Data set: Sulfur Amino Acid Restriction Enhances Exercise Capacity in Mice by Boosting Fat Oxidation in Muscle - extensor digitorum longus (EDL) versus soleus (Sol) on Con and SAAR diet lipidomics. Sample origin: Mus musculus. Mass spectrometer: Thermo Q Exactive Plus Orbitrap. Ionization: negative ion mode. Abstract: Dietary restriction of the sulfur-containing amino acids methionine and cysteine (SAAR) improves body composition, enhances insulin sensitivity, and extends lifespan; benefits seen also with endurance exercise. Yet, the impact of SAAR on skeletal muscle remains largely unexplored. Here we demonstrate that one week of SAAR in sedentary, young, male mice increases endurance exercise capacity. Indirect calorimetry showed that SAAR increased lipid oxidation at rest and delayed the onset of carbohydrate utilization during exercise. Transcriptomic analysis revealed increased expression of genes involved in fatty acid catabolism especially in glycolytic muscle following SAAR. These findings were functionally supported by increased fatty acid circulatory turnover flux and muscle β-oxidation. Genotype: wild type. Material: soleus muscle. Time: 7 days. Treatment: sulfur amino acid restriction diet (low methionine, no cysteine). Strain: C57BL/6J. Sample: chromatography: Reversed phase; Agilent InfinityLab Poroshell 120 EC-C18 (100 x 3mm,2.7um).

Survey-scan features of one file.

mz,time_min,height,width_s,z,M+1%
971.756,17.77,1.0e7,13,1,63
974.729,17.77,1.2e6,13,1,76
723.663,17.80,3.3e6,117,-,-
722.668,17.80,2.9e6,13,-,-
947.711,17.80,2.8e6,13,1,89
822.440,17.82,1.2e7,14,1,41
897.696,17.87,1.2e6,14,1,51
921.740,17.89,4.9e6,14,1,63
465.468,17.94,2.8e6,15,1,35
923.711,17.96,2.9e6,14,1,71
947.756,17.98,1.3e7,14,1,66
950.730,18.03,2.5e6,15,1,76
973.771,18.08,1.1e7,13,1,64
949.726,18.08,2.4e6,14,-,-
479.484,18.24,1.4e6,11,1,34
850.472,18.33,9.3e6,13,1,43
853.444,18.33,1.3e6,10,1,43
976.790,18.38,1.2e6,18,1,38
493.499,18.49,1.7e6,15,1,37
794.620,18.61,9.0e6,10,1,44
793.615,18.63,7.3e6,8,-,-
878.503,18.80,6.9e6,11,1,44
265.148,18.87,1.3e6,169,-,-
521.530,18.91,1.2e6,28,1,39
325.184,18.94,3.2e6,138,-,-
339.200,18.94,2.4e6,135,1,22
311.169,19.03,3.4e6,141,1,19
297.153,19.03,1.7e6,144,1,17
885.675,19.12,2.0e6,10,1,66
716.617,19.15,1.6e6,56,-,-
906.534,19.22,2.1e6,11,1,52
911.691,19.24,2.1e6,10,1,66
861.677,19.31,5.4e6,10,1,69
887.691,19.40,2.7e6,10,1,61
913.706,19.49,2.2e6,11,1,67
937.750,19.52,1.5e6,11,1,63
913.750,19.68,1.5e6,10,1,66
889.706,19.68,1.3e6,8,1,65
939.766,19.80,2.1e6,13,1,69
915.721,19.82,1.6e6,11,1,66
915.766,19.98,1.4e6,10,1,62
465.307,20.01,3.2e6,63,1,29
436.206,20.01,1.4e6,63,1,16
941.782,20.12,2.1e6,13,1,58
917.737,20.17,2.0e6,13,1,63
943.798,20.43,1.2e6,11,1,69
919.753,20.50,2.2e6,15,1,67
945.769,20.56,1.7e6,10,1,87
921.769,20.80,1.6e6,11,1,67
